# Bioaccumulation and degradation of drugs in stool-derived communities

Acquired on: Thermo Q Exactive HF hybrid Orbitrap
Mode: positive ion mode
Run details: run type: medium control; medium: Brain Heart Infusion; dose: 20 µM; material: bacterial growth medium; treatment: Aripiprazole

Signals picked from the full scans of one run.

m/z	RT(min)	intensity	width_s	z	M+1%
232.0830	1.16	5.1e5	8	-	-
198.0874	1.16	5.0e5	6	-	-
218.1540	1.16	4.1e5	38	-	-
281.1067	1.16	3.4e5	5	-	-
271.1766	1.17	7.6e5	6	-	-
193.0585	1.17	7.1e5	4	-	-
136.0428	1.17	5.9e5	6	-	-
509.2121	1.17	3.7e5	6	-	-
117.0661	1.17	3.7e5	6	-	-
355.1864	1.17	3.7e5	15	-	-
227.0851	1.17	3.4e5	9	-	-
166.0976	1.18	2.8e6	40	1	11
196.0799	1.18	1.8e6	6	-	-
283.0514	1.18	6.7e5	7	-	-
404.1542	1.18	5.1e5	3	-	-
209.1286	1.18	4.1e5	9	-	-
190.0975	1.18	3.9e5	8	-	-
173.1075	1.18	3.9e5	5	-	-
487.2301	1.18	3.6e5	6	-	-
100.0397	1.18	1.4e6	6	-	-
307.0489	1.18	1.0e6	6	-	-
129.0660	1.18	8.0e5	7	-	-
213.0871	1.18	6.4e5	5	-	-
72.0449	1.18	3.9e5	6	-	-
267.0775	1.19	2.1e6	8	1	15
477.1185	1.20	7.7e5	4	-	-
251.1755	1.20	7.2e5	13	-	-
447.9779	1.20	3.4e5	6	-	-
312.0279	1.20	1.1e6	6	-	-
182.1006	1.20	7.0e5	8	-	-
233.1132	1.20	6.7e5	14	-	-
247.1004	1.20	3.5e5	8	-	-
215.1179	1.21	1.9e6	8	-	-
182.1540	1.21	4.4e5	4	-	-
282.1198	1.22	3.2e6	9	1	14
206.0561	1.22	5.5e5	7	-	-
207.1493	1.22	3.4e5	16	-	-
293.1133	1.22	2.6e6	6	-	-
61.2732	1.22	5.2e5	8	-	-
95.0608	1.22	4.1e5	10	-	-
